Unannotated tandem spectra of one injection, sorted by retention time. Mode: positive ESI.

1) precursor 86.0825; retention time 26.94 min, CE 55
[52.1262 89]
[64.7626 100]
[72.7256 87]
[81.4731 100]

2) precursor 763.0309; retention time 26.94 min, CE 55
[57.0407 63]
[91.9858 89]
[213.9566 80]
[308.1533 76]
[340.2342 86]
[342.7290 84]
[398.1952 72]
[400.1151 100]
[510.9826 82]

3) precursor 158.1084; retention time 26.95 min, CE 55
[54.1508 81]
[56.8601 83]
[59.5099 89]
[64.1574 86]
[67.1621 80]
[68.2494 81]
[72.9177 82]
[78.3247 85]
[86.9255 94]
[100.0472 91]
[104.6510 88]
[150.4286 92]
[152.6505 100]

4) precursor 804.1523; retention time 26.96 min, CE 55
[65.5252 78]
[67.6399 74]
[96.2830 100]
[111.9792 80]
[151.6385 88]
[179.6650 81]
[213.1421 81]
[277.1698 92]

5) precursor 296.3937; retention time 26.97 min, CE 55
[77.1118 97]
[100.9319 93]
[105.0591 88]
[128.1187 86]
[177.9151 100]

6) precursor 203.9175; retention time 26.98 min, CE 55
[50.9957 100]
[51.9076 68]
[59.0021 75]
[77.0253 91]
[103.0112 83]

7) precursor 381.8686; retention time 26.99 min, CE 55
[62.6007 78]
[94.7188 93]
[107.4038 91]
[126.2457 81]
[162.4344 100]
[305.7759 85]

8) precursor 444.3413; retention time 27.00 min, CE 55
[56.0549 68]
[56.0578 62]
[100.8640 90]
[172.9976 82]
[276.9692 96]
[286.2216 100]
[354.2351 85]

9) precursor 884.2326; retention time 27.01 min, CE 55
[65.0184 82]
[67.9061 89]
[100.0777 82]
[106.1294 95]
[115.0755 86]
[158.1608 95]
[198.8238 91]
[293.9534 100]
[409.8163 90]

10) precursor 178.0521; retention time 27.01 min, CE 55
[53.7048 82]
[57.9767 98]
[60.3963 95]
[60.7156 90]
[64.1560 85]
[65.1436 91]
[67.1620 89]
[78.4842 95]
[78.7335 92]
[168.8416 100]

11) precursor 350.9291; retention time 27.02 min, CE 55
[58.1429 84]
[58.7650 73]
[64.4121 73]
[69.3845 88]
[78.1974 77]
[93.4493 85]
[134.4550 94]
[142.9075 83]
[241.1276 99]
[255.9150 100]

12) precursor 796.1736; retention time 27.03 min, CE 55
[82.6744 84]
[91.4644 83]
[133.9400 85]
[145.7457 87]
[539.2046 100]

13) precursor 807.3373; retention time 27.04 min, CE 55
[82.1167 78]
[95.0989 85]
[420.7662 93]
[473.8694 83]
[804.0203 100]

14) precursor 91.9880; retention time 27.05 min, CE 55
[72.6193 100]
[77.2416 88]

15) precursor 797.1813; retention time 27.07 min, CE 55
[63.9456 82]
[119.0320 87]
[124.9745 84]
[161.9394 81]
[200.0972 92]
[372.7738 100]
[735.1385 97]

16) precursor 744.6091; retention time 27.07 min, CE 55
[86.0067 66]
[101.9109 86]
[105.9513 69]
[191.1905 67]
[206.0620 78]
[401.6845 76]
[665.7048 85]
[669.7285 100]

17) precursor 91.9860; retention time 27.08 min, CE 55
[83.5415 100]
[85.8473 94]

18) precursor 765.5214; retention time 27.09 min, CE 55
[145.1854 97]
[201.0220 98]
[351.9555 100]
[374.9038 94]

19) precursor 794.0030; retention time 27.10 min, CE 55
[74.8823 72]
[217.9877 100]
[232.8627 86]
[243.9345 89]

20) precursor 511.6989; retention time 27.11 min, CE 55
[88.2710 98]
[93.2509 99]
[103.9758 93]
[144.3538 100]
[192.8435 100]

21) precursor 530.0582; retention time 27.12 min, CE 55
[54.5765 60]
[63.8006 74]
[79.8619 77]
[89.4763 71]
[105.8265 62]
[109.5234 72]
[338.6458 100]

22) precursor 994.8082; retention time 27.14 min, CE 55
[558.8820 84]
[779.4681 91]
[882.5820 100]
[969.5500 94]

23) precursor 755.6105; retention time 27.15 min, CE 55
[57.1038 88]
[58.5285 82]
[74.5436 78]
[94.7631 81]
[154.6170 100]
[379.5803 84]

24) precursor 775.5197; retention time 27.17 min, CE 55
[86.0149 82]
[90.0355 85]
[303.9925 97]
[500.3603 85]
[548.8574 98]
[764.7874 100]

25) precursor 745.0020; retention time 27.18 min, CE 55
[64.0436 66]
[72.9652 77]
[296.3124 88]
[494.0005 100]
[589.5383 90]
[688.4974 78]

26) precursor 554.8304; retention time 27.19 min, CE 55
[73.9151 80]
[81.1172 92]
[120.8936 93]
[137.8824 95]
[221.0184 97]
[236.1247 87]
[279.8528 99]
[451.2978 100]

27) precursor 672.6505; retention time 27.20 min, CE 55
[58.9196 62]
[65.0817 64]
[88.0243 80]
[103.1196 80]
[110.0998 74]
[133.0868 70]
[182.1213 73]
[212.9174 77]
[328.0644 80]
[334.1210 76]
[404.1773 75]
[412.8952 100]
[424.2334 79]
[465.3268 72]

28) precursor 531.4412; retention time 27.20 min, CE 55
[50.9332 77]
[52.9073 86]
[122.8484 88]
[153.0232 96]
[163.0398 100]

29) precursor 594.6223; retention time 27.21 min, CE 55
[63.0178 79]
[71.0110 87]
[112.9056 89]
[143.1705 100]
[276.0705 82]

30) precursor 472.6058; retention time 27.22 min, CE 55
[80.5104 77]
[81.3056 92]
[163.1592 100]
[260.3257 99]

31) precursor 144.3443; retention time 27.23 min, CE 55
[59.0782 82]
[75.9823 91]
[98.0095 100]
[115.0840 99]

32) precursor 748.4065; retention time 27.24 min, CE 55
[57.0089 76]
[60.5784 72]
[70.4114 87]
[85.2403 81]
[119.5248 100]
[181.1824 83]
[182.6263 97]
[204.4558 77]
[286.3291 96]

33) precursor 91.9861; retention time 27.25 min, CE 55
[87.0382 100]

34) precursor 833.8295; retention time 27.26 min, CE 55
[81.0092 84]
[81.0853 81]
[352.0341 100]
[460.8644 91]
[536.8400 100]

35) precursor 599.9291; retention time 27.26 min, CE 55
[58.0189 93]
[87.0489 80]
[100.8639 87]
[104.0362 91]
[140.9240 100]
[296.0702 100]
[449.9409 99]
[508.9402 93]

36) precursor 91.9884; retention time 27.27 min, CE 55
[55.2346 100]
[58.5475 90]
[66.7449 98]
[70.6952 99]
[72.5346 89]

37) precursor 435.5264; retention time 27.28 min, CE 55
[62.9608 79]
[90.0492 83]
[319.3852 95]
[322.6815 100]

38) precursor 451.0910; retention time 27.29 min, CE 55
[50.1366 79]
[55.4411 78]
[78.6005 75]
[79.1720 83]
[84.1141 82]
[108.9496 91]
[157.5076 94]
[254.8106 81]
[366.6092 100]

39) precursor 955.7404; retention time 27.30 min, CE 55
[66.5438 83]
[169.2760 97]
[337.0268 90]
[723.5880 100]
[936.1932 95]

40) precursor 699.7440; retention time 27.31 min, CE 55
[57.9733 70]
[61.9556 68]
[67.0798 85]
[84.9440 88]
[238.9630 92]
[247.9284 97]
[331.2363 92]
[478.4426 95]
[655.2443 100]

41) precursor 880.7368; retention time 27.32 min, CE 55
[66.3970 90]
[68.6441 88]
[72.2335 92]
[74.1140 83]
[78.9559 83]
[80.7224 81]
[127.8411 88]
[140.3890 83]
[166.2950 93]
[285.4378 90]
[502.5861 100]

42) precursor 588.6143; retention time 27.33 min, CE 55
[82.0964 88]
[125.9636 78]
[394.0303 85]
[506.4964 100]
[544.4086 82]

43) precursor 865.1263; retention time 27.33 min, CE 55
[90.9169 65]
[106.9369 76]
[200.1949 77]
[249.9297 88]
[403.1854 80]
[447.2059 84]
[484.7007 100]

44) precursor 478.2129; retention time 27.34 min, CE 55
[108.0648 72]
[155.0090 76]
[226.0581 82]
[439.4300 93]
[472.0938 100]

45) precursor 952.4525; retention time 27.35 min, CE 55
[69.2563 61]
[70.0525 73]
[85.1469 71]
[85.6869 66]
[134.4768 82]
[152.3275 96]
[599.5483 100]

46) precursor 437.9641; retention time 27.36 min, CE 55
[53.6718 90]
[58.4125 84]
[66.9554 100]
[81.7958 82]
[109.8749 92]
[113.3419 92]
[237.4803 97]
[284.5244 100]

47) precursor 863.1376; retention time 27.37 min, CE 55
[64.9907 68]
[302.6813 89]
[360.1521 87]
[422.9075 94]
[430.7378 100]

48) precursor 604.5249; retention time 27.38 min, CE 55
[67.9861 59]
[95.0058 66]
[181.1785 69]
[197.8520 84]
[363.0402 67]
[567.1147 100]

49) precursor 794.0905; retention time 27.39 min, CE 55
[79.0324 80]
[107.9222 68]
[160.0966 80]
[212.1551 83]
[214.8890 76]
[244.8056 81]
[302.3315 72]
[335.0620 81]
[516.8267 100]
[521.6093 75]
[569.3774 83]

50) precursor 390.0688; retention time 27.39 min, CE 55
[58.9949 65]
[61.5787 76]
[64.6082 73]
[71.7207 75]
[117.7214 82]
[284.0204 94]
[366.5455 100]

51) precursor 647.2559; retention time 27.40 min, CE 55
[57.9800 74]
[91.9877 100]
[101.9544 96]
[209.8306 89]
[257.7365 100]
[301.9182 89]

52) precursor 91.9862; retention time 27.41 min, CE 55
[54.0346 87]
[57.4638 100]
[61.9690 90]

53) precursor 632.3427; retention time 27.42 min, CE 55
[68.9172 73]
[98.0420 86]
[111.0212 76]
[118.9293 85]
[157.8571 81]
[529.8995 100]

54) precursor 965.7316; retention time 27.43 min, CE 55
[75.6940 77]
[88.6505 70]
[107.0429 73]
[110.4026 77]
[156.3290 79]
[312.7848 100]
[366.8952 70]

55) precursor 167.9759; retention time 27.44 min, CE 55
[54.6420 71]
[56.3290 68]
[57.1623 77]
[61.8786 81]
[69.7974 89]
[73.9659 84]
[90.0630 79]
[100.5542 85]
[111.9607 100]

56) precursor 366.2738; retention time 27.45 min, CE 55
[59.2220 67]
[71.7659 82]
[111.6797 94]
[126.9540 100]
[205.4078 77]
[344.3157 93]
[353.0071 87]

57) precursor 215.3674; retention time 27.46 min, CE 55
[73.1670 79]
[80.3252 86]
[80.3298 81]
[102.8478 100]

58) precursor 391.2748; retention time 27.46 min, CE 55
[60.9667 79]
[117.9370 79]
[191.8206 97]
[197.1564 100]

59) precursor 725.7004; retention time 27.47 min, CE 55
[75.9697 71]
[114.1471 71]
[115.1312 73]
[305.9285 79]
[481.2462 100]

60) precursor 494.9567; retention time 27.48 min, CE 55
[78.0205 87]
[122.9933 73]
[195.0257 79]
[239.2676 100]
[338.2825 93]
[347.0134 92]

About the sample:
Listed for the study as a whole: Human (Intestinal bacteria), Mouse (Intestinal bacteria), Bacteroides (B.fragilis and B.thetaiotaomicron)
Instrument: Thermo Q-Exactive HF
Study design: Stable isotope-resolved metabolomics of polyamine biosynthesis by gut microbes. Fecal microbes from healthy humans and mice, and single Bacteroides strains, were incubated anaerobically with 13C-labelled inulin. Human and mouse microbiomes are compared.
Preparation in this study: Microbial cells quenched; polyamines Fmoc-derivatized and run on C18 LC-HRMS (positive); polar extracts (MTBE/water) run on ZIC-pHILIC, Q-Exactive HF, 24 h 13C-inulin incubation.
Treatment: 13C-labelled inulin tracer
Method: Fmoc-derivatization-LC-HRMS
Time: 24 h
Material: culture medium supernatant
Data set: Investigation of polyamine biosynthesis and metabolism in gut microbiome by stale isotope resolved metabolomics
